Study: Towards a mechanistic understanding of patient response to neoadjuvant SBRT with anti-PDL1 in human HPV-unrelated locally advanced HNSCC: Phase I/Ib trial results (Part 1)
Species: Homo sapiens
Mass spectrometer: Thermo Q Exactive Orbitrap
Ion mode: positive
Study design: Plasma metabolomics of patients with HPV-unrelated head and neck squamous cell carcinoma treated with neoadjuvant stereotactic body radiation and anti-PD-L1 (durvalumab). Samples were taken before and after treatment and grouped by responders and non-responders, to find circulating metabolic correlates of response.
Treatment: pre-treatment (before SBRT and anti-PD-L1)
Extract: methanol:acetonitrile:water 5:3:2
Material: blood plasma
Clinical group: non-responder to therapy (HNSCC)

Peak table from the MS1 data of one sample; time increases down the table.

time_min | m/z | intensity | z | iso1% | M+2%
1.84 | 189.087 | 1.4e5 | - | - | -
1.84 | 165.031 | 1.4e5 | - | - | -
1.84 | 164.067 | 1.3e5 | - | - | -
1.84 | 271.165 | 1.2e5 | - | - | -
1.84 | 116.107 | 1.2e5 | - | - | -
1.84 | 208.039 | 1.2e5 | - | - | -
1.84 | 144.102 | 1.2e5 | - | - | -
1.84 | 480.157 | 1.2e5 | 1 | 51 | -
1.84 | 182.985 | 1.2e5 | - | - | -
1.84 | 224.063 | 1.1e5 | - | - | -
1.84 | 203.066 | 1.1e5 | - | - | -
1.84 | 86.061 | 1.0e5 | - | - | -
1.84 | 372.022 | 1.0e5 | - | - | -
1.84 | 85.085 | 9.9e4 | - | - | -
1.84 | 257.168 | 9.8e4 | - | - | -
1.84 | 125.986 | 9.4e4 | - | - | -
1.84 | 90.527 | 8.8e4 | - | - | -
1.84 | 107.086 | 8.1e4 | - | - | -
1.84 | 638.100 | 7.9e4 | - | - | -
1.84 | 299.062 | 7.7e4 | - | - | -
1.84 | 153.091 | 7.6e4 | - | - | -
1.84 | 169.086 | 7.6e4 | - | - | -
1.84 | 233.077 | 7.5e4 | - | - | -
1.84 | 159.084 | 7.4e4 | - | - | -
1.84 | 125.096 | 6.7e4 | - | - | -
1.84 | 241.180 | 6.7e4 | - | - | -
1.84 | 200.972 | 6.3e4 | - | - | -
1.84 | 287.149 | 6.1e4 | - | - | -
1.84 | 370.024 | 5.9e4 | - | - | -
1.84 | 120.081 | 5.5e4 | - | - | -
1.84 | 181.072 | 5.3e4 | - | - | -
1.85 | 153.127 | 3.0e5 | - | - | -
1.85 | 135.117 | 2.1e5 | - | - | -
1.85 | 251.185 | 1.6e5 | - | - | -
1.85 | 146.060 | 1.6e5 | - | - | -
1.85 | 556.173 | 1.4e5 | 1 | 42 | -
1.85 | 102.092 | 1.3e5 | - | - | -
1.85 | 102.536 | 1.1e5 | - | - | -
1.85 | 464.191 | 1.1e5 | - | - | -
1.85 | 156.991 | 8.9e4 | - | - | -
1.85 | 97.992 | 8.7e4 | - | - | -
1.85 | 245.138 | 7.0e4 | - | - | -
1.85 | 139.050 | 6.9e4 | - | - | -
1.85 | 227.128 | 6.8e4 | - | - | -
1.85 | 96.045 | 6.7e4 | - | - | -
1.85 | 206.081 | 6.6e4 | - | - | -
1.85 | 354.041 | 5.9e4 | - | - | -
1.85 | 121.101 | 5.8e4 | - | - | -
1.85 | 185.116 | 5.6e4 | - | - | -
1.85 | 137.133 | 3.1e5 | - | - | -
1.85 | 629.195 | 2.3e5 | - | - | -
1.85 | 355.070 | 2.2e5 | - | - | -
1.85 | 223.988 | 2.1e5 | - | - | -
1.85 | 373.097 | 1.6e5 | - | - | -
1.85 | 69.046 | 1.6e5 | - | - | -
1.85 | 342.015 | 1.5e5 | - | - | -
1.85 | 81.521 | 1.4e5 | - | - | -
1.85 | 118.065 | 1.3e5 | - | - | -
1.85 | 464.131 | 1.2e5 | - | - | -
1.85 | 167.086 | 1.2e5 | - | - | -
1.85 | 371.326 | 1.2e5 | - | - | -
1.85 | 81.071 | 1.0e5 | - | - | -
1.85 | 537.149 | 9.9e4 | - | - | -
1.85 | 167.999 | 9.7e4 | - | - | -
1.85 | 300.217 | 9.3e4 | - | - | -
1.85 | 171.138 | 8.5e4 | - | - | -
1.85 | 569.343 | 7.9e4 | - | - | -
1.85 | 369.024 | 7.8e4 | - | - | -
1.85 | 129.046 | 7.6e4 | - | - | -
1.85 | 348.014 | 7.0e4 | - | - | -
1.85 | 127.050 | 6.8e4 | - | - | -
1.85 | 125.082 | 6.8e4 | - | - | -
1.85 | 229.143 | 6.8e4 | - | - | -
1.85 | 89.507 | 6.7e4 | - | - | -
1.85 | 378.240 | 6.5e4 | - | - | -
1.85 | 179.143 | 6.0e4 | - | - | -
1.85 | 123.049 | 5.8e4 | - | - | -
1.85 | 101.060 | 5.8e4 | - | - | -
1.85 | 183.102 | 5.5e4 | - | - | -
1.85 | 151.061 | 5.3e4 | - | - | -
1.85 | 133.086 | 5.2e4 | - | - | -
1.85 | 98.061 | 5.1e4 | - | - | -
1.85 | 108.045 | 4.9e4 | - | - | -
1.86 | 139.018 | 3.0e5 | - | - | -
1.86 | 186.222 | 8.9e4 | - | - | -
1.86 | 99.045 | 8.8e4 | - | - | -
1.86 | 149.045 | 8.2e4 | - | - | -
1.86 | 198.149 | 7.4e4 | - | - | -
1.86 | 149.071 | 6.4e4 | - | - | -
1.86 | 330.227 | 5.7e4 | - | - | -
1.86 | 190.071 | 1.9e5 | - | - | -
1.86 | 312.217 | 1.3e5 | - | - | -
1.86 | 128.107 | 1.1e5 | - | - | -
1.86 | 519.139 | 8.9e4 | - | - | -
1.86 | 173.078 | 8.4e4 | - | - | -
1.86 | 227.164 | 7.5e4 | - | - | -
1.87 | 139.988 | 6.3e4 | - | - | -
1.87 | 143.082 | 6.1e4 | - | - | -
1.87 | 85.068 | 9.5e4 | - | - | -
1.87 | 718.279 | 5.6e4 | - | - | -
1.88 | 111.021 | 2.4e5 | - | - | -
1.88 | 302.232 | 1.5e5 | - | - | -
1.88 | 83.081 | 1.3e5 | - | - | -
1.88 | 656.225 | 1.3e5 | - | - | -
1.88 | 264.180 | 1.2e5 | - | - | -
1.88 | 90.092 | 1.2e5 | - | - | -
1.88 | 127.112 | 1.2e5 | - | - | -
1.88 | 332.206 | 1.2e5 | - | - | -
1.88 | 89.060 | 1.1e5 | - | - | -
1.88 | 195.088 | 1.1e5 | - | - | -
1.88 | 195.993 | 1.1e5 | - | - | -
1.88 | 111.056 | 1.0e5 | - | - | -
1.88 | 103.051 | 1.0e5 | - | - | -
1.88 | 131.534 | 1.0e5 | - | - | -
1.88 | 167.107 | 8.8e4 | - | - | -
1.88 | 140.107 | 8.7e4 | - | - | -
1.88 | 174.149 | 8.0e4 | - | - | -
1.88 | 147.056 | 7.8e4 | - | - | -
1.88 | 165.091 | 7.0e4 | - | - | -
1.88 | 98.072 | 6.6e4 | - | - | -
1.88 | 94.546 | 6.5e4 | - | - | -
1.88 | 140.071 | 6.3e4 | - | - | -
1.88 | 137.065 | 5.9e4 | - | - | -
1.88 | 111.092 | 5.7e4 | - | - | -
1.88 | 167.056 | 5.7e4 | - | - | -
1.88 | 73.048 | 5.1e4 | - | - | -
1.88 | 241.105 | 4.4e4 | - | - | -
1.89 | 568.340 | 2.9e5 | - | - | -
1.89 | 582.207 | 2.5e5 | 1 | 38 | 24
1.89 | 555.176 | 2.1e5 | - | - | -
1.89 | 630.192 | 1.7e5 | 1 | 45 | -
1.89 | 148.112 | 1.7e5 | - | - | -
1.89 | 378.041 | 1.6e5 | - | - | -
1.89 | 199.169 | 1.5e5 | - | - | -
1.89 | 508.188 | 1.2e5 | - | - | -
1.89 | 107.071 | 1.1e5 | - | - | -
1.89 | 504.308 | 1.1e5 | - | - | -
1.89 | 176.071 | 1.1e5 | - | - | -
1.89 | 482.324 | 1.1e5 | - | - | -
1.89 | 215.128 | 9.5e4 | - | - | -
1.89 | 117.066 | 9.5e4 | - | - | -
1.89 | 702.212 | 9.0e4 | - | - | -
1.89 | 478.293 | 8.5e4 | - | - | -
1.89 | 610.183 | 7.9e4 | - | - | -
1.89 | 207.159 | 7.4e4 | - | - | -
1.89 | 116.053 | 7.4e4 | - | - | -
1.89 | 130.065 | 7.3e4 | - | - | -
1.89 | 146.118 | 7.2e4 | - | - | -
1.89 | 338.232 | 7.0e4 | - | - | -
1.89 | 223.169 | 7.0e4 | - | - | -
1.89 | 465.128 | 6.7e4 | - | - | -
1.89 | 269.211 | 6.5e4 | - | - | -
1.89 | 150.128 | 6.4e4 | - | - | -
1.89 | 94.547 | 6.3e4 | - | - | -
1.89 | 322.077 | 6.1e4 | - | - | -
1.89 | 124.051 | 6.0e4 | - | - | -
1.89 | 115.074 | 5.7e4 | - | - | -
1.89 | 207.174 | 5.4e4 | - | - | -
1.89 | 124.076 | 5.4e4 | - | - | -
1.89 | 356.070 | 5.0e4 | - | - | -
1.89 | 382.271 | 4.7e4 | - | - | -
1.89 | 299.079 | 4.7e4 | - | - | -
1.89 | 197.117 | 4.6e4 | - | - | -
1.89 | 187.134 | 4.6e4 | - | - | -
1.89 | 336.063 | 2.1e5 | - | - | -
1.89 | 309.227 | 9.2e4 | - | - | -
1.89 | 225.060 | 9.0e4 | - | - | -
1.89 | 380.256 | 8.4e4 | - | - | -
1.89 | 184.986 | 4.6e4 | - | - | -
1.90 | 358.258 | 3.1e5 | 1 | 25 | -
1.90 | 82.638 | 1.5e5 | - | - | -
1.90 | 83.487 | 1.5e5 | - | - | -
1.90 | 130.159 | 1.0e5 | - | - | -
1.90 | 424.160 | 9.4e4 | - | - | -
1.90 | 219.174 | 8.8e4 | - | - | -
1.90 | 271.227 | 7.4e4 | - | - | -
1.90 | 139.112 | 6.5e4 | - | - | -
1.90 | 338.060 | 6.0e4 | - | - | -
1.90 | 85.029 | 6.0e4 | - | - | -
1.90 | 87.045 | 5.5e4 | - | - | -
1.90 | 85.062 | 5.1e4 | - | - | -
1.90 | 295.227 | 4.8e4 | - | - | -
1.90 | 162.076 | 4.6e4 | - | - | -
1.90 | 200.128 | 4.3e4 | - | - | -
1.90 | 283.263 | 9.3e4 | - | - | -
1.90 | 194.081 | 7.0e4 | - | - | -
1.90 | 230.175 | 6.4e4 | - | - | -
1.90 | 212.201 | 6.4e4 | - | - | -
1.90 | 593.157 | 5.4e4 | - | - | -
1.90 | 309.206 | 3.2e4 | - | - | -
1.91 | 125.071 | 9.3e4 | - | - | -
1.91 | 288.160 | 6.1e4 | - | - | -
1.91 | 212.164 | 6.1e4 | - | - | -
1.91 | 281.247 | 5.3e4 | - | - | -
1.91 | 328.248 | 3.1e5 | - | - | -
1.91 | 482.360 | 2.9e5 | 1 | 31 | -
1.91 | 98.985 | 1.7e5 | - | - | -
1.91 | 155.047 | 1.5e5 | - | - | -
1.91 | 142.123 | 1.1e5 | - | - | -
1.91 | 111.520 | 1.0e5 | - | - | -
1.91 | 80.050 | 1.0e5 | - | - | -
1.91 | 211.169 | 9.5e4 | - | - | -
1.91 | 360.274 | 8.7e4 | - | - | -
1.91 | 149.060 | 7.9e4 | - | - | -
1.91 | 127.016 | 7.4e4 | - | - | -
1.91 | 566.321 | 7.2e4 | - | - | -
1.91 | 129.127 | 5.7e4 | - | - | -
1.91 | 380.089 | 5.6e4 | - | - | -
1.91 | 352.291 | 5.5e4 | - | - | -
1.91 | 357.279 | 5.3e4 | - | - | -
1.91 | 389.123 | 5.2e4 | - | - | -
1.91 | 88.113 | 5.1e4 | - | - | -
1.91 | 191.107 | 4.5e4 | - | - | -
1.91 | 130.123 | 4.5e4 | - | - | -
1.91 | 132.531 | 4.2e4 | - | - | -
1.91 | 105.091 | 4.2e4 | - | - | -
1.92 | 102.067 | 3.2e5 | - | - | -
1.92 | 468.308 | 2.2e5 | 1 | 31 | -
1.92 | 146.980 | 1.3e5 | - | - | -
1.92 | 140.011 | 1.2e5 | - | - | -
1.92 | 190.086 | 9.0e4 | - | - | -
1.92 | 342.278 | 8.7e4 | - | - | -
1.92 | 570.355 | 8.5e4 | - | - | -
1.92 | 307.201 | 8.4e4 | - | - | -
1.92 | 87.081 | 7.6e4 | - | - | -
1.92 | 384.274 | 7.4e4 | - | - | -
1.92 | 791.561 | 7.3e4 | - | - | -
1.92 | 131.082 | 6.6e4 | - | - | -
1.92 | 209.117 | 5.4e4 | - | - | -
1.92 | 142.086 | 4.6e4 | - | - | -
1.92 | 526.250 | 4.6e4 | - | - | -
1.92 | 241.180 | 4.5e4 | - | - | -
1.92 | 718.593 | 4.4e4 | - | - | -
1.92 | 81.018 | 3.9e4 | - | - | -
1.92 | 82.639 | 1.6e5 | - | - | -
1.92 | 83.486 | 1.5e5 | - | - | -
1.93 | 478.330 | 8.9e4 | - | - | -
1.93 | 340.248 | 1.7e5 | 1 | 28 | -
1.93 | 336.120 | 8.6e4 | - | - | -
1.93 | 153.066 | 4.5e4 | - | - | -
1.93 | 197.117 | 3.7e4 | - | - | -
1.93 | 193.122 | 3.4e4 | - | - | -
1.93 | 356.069 | 3.3e4 | - | - | -
1.94 | 200.164 | 6.9e4 | - | - | -
1.94 | 296.146 | 6.4e4 | - | - | -
1.94 | 229.143 | 5.8e4 | - | - | -
1.94 | 490.208 | 5.5e4 | - | - | -
1.94 | 297.242 | 4.8e4 | - | - | -
1.94 | 144.138 | 4.1e4 | - | - | -
1.94 | 667.176 | 3.7e4 | - | - | -
1.95 | 809.587 | 3.1e5 | - | - | -
1.95 | 499.348 | 3.0e5 | 1 | 14 | -
1.95 | 330.264 | 1.7e5 | - | - | -
1.95 | 789.617 | 1.4e5 | - | - | -
1.95 | 763.593 | 1.2e5 | - | - | -
1.95 | 690.563 | 1.2e5 | - | - | -
1.95 | 508.340 | 1.2e5 | - | - | -
1.95 | 480.308 | 1.1e5 | - | - | -
1.95 | 511.358 | 1.1e5 | - | - | -
1.95 | 456.331 | 1.1e5 | - | - | -
1.95 | 814.686 | 9.8e4 | - | - | -
1.95 | 226.216 | 9.3e4 | - | - | -
1.95 | 264.090 | 7.9e4 | - | - | -
1.95 | 508.376 | 7.6e4 | - | - | -
1.95 | 832.583 | 7.1e4 | - | - | -
1.95 | 366.264 | 6.7e4 | - | - | -
1.95 | 183.138 | 6.1e4 | - | - | -
1.95 | 706.537 | 5.4e4 | - | - | -
1.95 | 770.564 | 5.4e4 | - | - | -
1.95 | 794.566 | 4.1e4 | - | - | -
1.95 | 85.029 | 3.6e4 | - | - | -
1.95 | 100.051 | 3.6e4 | - | - | -
1.95 | 269.107 | 3.5e4 | - | - | -
1.95 | 800.578 | 3.4e4 | - | - | -
1.95 | 311.221 | 3.3e4 | - | - | -
1.95 | 256.263 | 3.1e4 | - | - | -
1.95 | 112.040 | 2.9e4 | - | - | -
1.95 | 796.582 | 6.4e4 | 1 | 56 | -
1.95 | 123.117 | 6.0e4 | - | - | -
1.95 | 805.553 | 4.8e4 | - | - | -
1.95 | 650.439 | 4.6e4 | - | - | -
1.95 | 391.284 | 3.6e4 | - | - | -
1.95 | 299.079 | 3.6e4 | - | - | -
1.96 | 785.650 | 2.3e5 | 1 | 45 | 29
1.96 | 731.540 | 5.3e4 | - | - | -
1.96 | 95.086 | 3.9e4 | - | - | -
1.96 | 342.779 | 3.8e4 | - | - | -
1.96 | 208.097 | 2.7e5 | - | - | -
1.96 | 811.667 | 1.8e5 | 1 | 43 | -
1.96 | 81.046 | 1.7e5 | - | - | -
1.96 | 105.043 | 1.6e5 | - | - | -
1.96 | 759.633 | 1.4e5 | - | - | -
1.96 | 790.558 | 1.4e5 | - | - | -
1.96 | 255.206 | 1.2e5 | - | - | -
1.96 | 171.076 | 1.1e5 | - | - | -
1.96 | 95.061 | 1.0e5 | - | - | -
1.96 | 169.122 | 9.7e4 | - | - | -
1.96 | 768.552 | 9.6e4 | 1 | 67 | -
1.96 | 731.605 | 7.6e4 | 1 | 37 | -
1.96 | 158.081 | 6.6e4 | - | - | -
1.96 | 448.305 | 5.3e4 | - | - | -
1.96 | 572.371 | 5.0e4 | - | - | -
1.96 | 673.527 | 4.8e4 | - | - | -
1.96 | 646.414 | 4.6e4 | - | - | -
1.96 | 593.156 | 4.6e4 | - | - | -
1.96 | 103.132 | 4.5e4 | - | - | -
1.96 | 107.086 | 4.3e4 | - | - | -
1.96 | 834.593 | 4.2e4 | - | - | -
1.96 | 205.086 | 4.2e4 | - | - | -
1.96 | 716.521 | 4.1e4 | - | - | -
1.96 | 798.597 | 3.9e4 | - | - | -
1.96 | 775.567 | 3.5e4 | - | - | -
1.96 | 119.086 | 3.4e4 | - | - | -
1.96 | 814.628 | 3.3e4 | - | - | -
1.97 | 144.982 | 3.3e5 | - | - | -
1.97 | 301.285 | 2.9e5 | 1 | 21 | -
1.97 | 223.096 | 2.9e5 | - | - | -
1.97 | 343.286 | 2.8e5 | 2 | 36 | -
1.97 | 689.558 | 2.6e5 | - | - | -
1.97 | 240.232 | 2.1e5 | - | - | -
1.97 | 813.683 | 2.0e5 | - | - | -
1.97 | 181.086 | 1.9e5 | - | - | -
1.97 | 230.248 | 1.8e5 | - | - | -
1.97 | 810.596 | 1.7e5 | 1 | 32 | -
1.97 | 125.000 | 1.7e5 | - | - | -
1.97 | 766.573 | 1.3e5 | - | - | -
1.97 | 386.290 | 1.2e5 | - | - | -
1.97 | 151.112 | 1.1e5 | - | - | -
1.97 | 534.295 | 1.1e5 | - | - | -
1.97 | 717.589 | 9.9e4 | - | - | -
1.97 | 99.056 | 9.3e4 | - | - | -
1.97 | 227.200 | 9.1e4 | - | - | -
1.97 | 757.620 | 8.5e4 | - | - | -
1.97 | 816.573 | 7.4e4 | - | - | -
1.97 | 729.589 | 7.4e4 | - | - | -
1.97 | 158.154 | 6.7e4 | - | - | -
1.97 | 197.153 | 6.5e4 | - | - | -
1.97 | 122.097 | 6.4e4 | - | - | -
1.97 | 725.556 | 6.3e4 | - | - | -
1.97 | 213.148 | 6.3e4 | - | - | -
1.97 | 166.026 | 6.3e4 | - | - | -
1.97 | 146.118 | 6.2e4 | - | - | -
1.97 | 217.105 | 5.8e4 | - | - | -
1.97 | 89.069 | 5.6e4 | - | - | -
1.97 | 179.143 | 5.1e4 | - | - | -
1.97 | 742.536 | 4.8e4 | - | - | -
1.97 | 237.872 | 4.6e4 | - | - | -
1.97 | 299.258 | 4.6e4 | - | - | -
1.97 | 185.117 | 4.2e4 | - | - | -
1.97 | 199.133 | 3.9e4 | - | - | -
1.97 | 155.143 | 3.6e4 | - | - | -
1.97 | 183.149 | 3.5e4 | - | - | -
1.97 | 550.386 | 3.5e4 | - | - | -
1.97 | 235.133 | 3.4e4 | - | - | -
1.97 | 99.081 | 3.3e4 | - | - | -
1.97 | 245.211 | 3.3e4 | - | - | -
1.97 | 790.620 | 3.3e4 | - | - | -
1.97 | 158.118 | 3.1e4 | - | - | -
1.97 | 750.542 | 2.6e4 | - | - | -
1.97 | 502.292 | 1.5e5 | 1 | 28 | -
1.97 | 730.538 | 9.9e4 | - | - | -
1.97 | 133.101 | 9.2e4 | - | - | -
1.97 | 744.553 | 8.6e4 | 1 | 47 | -
1.97 | 804.550 | 8.2e4 | - | - | -
1.97 | 533.174 | 7.6e4 | - | - | -
1.97 | 812.614 | 6.6e4 | - | - | -
1.97 | 209.154 | 6.4e4 | - | - | -
1.97 | 329.270 | 5.7e4 | - | - | -
1.97 | 197.165 | 5.1e4 | - | - | -
1.97 | 752.558 | 4.5e4 | - | - | -
1.97 | 211.133 | 4.4e4 | - | - | -
1.97 | 225.148 | 2.5e4 | - | - | -
1.98 | 178.086 | 1.6e5 | - | - | -
1.98 | 214.180 | 9.8e4 | - | - | -
1.98 | 117.070 | 7.1e4 | - | - | -
1.98 | 295.227 | 5.1e4 | - | - | -
1.98 | 272.258 | 3.8e4 | - | - | -
1.98 | 203.091 | 4.2e4 | - | - | -
1.99 | 94.066 | 3.3e4 | - | - | -
2.00 | 192.102 | 7.8e4 | - | - | -
2.00 | 331.247 | 7.7e4 | - | - | -
2.00 | 157.050 | 3.6e4 | - | - | -
2.00 | 313.237 | 2.8e4 | - | - | -
2.00 | 802.593 | 2.7e4 | - | - | -
2.00 | 120.081 | 2.1e4 | - | - | -
2.00 | 546.354 | 3.0e5 | 1 | 37 | -
2.00 | 356.279 | 2.2e5 | 1 | 26 | -
2.00 | 254.248 | 1.4e5 | - | - | -
2.00 | 83.082 | 1.3e5 | - | - | -
2.00 | 750.590 | 1.0e5 | - | - | -
2.00 | 163.112 | 8.8e4 | - | - | -
2.00 | 277.128 | 8.4e4 | - | - | -
2.00 | 408.084 | 7.2e4 | - | - | -
2.00 | 322.186 | 6.8e4 | - | - | -
2.00 | 423.288 | 4.8e4 | - | - | -
2.00 | 813.618 | 4.6e4 | - | - | -
2.00 | 737.577 | 3.5e4 | - | - | -
2.00 | 195.065 | 3.5e4 | - | - | -
2.00 | 221.154 | 3.1e4 | - | - | -
2.00 | 337.014 | 3.1e4 | - | - | -
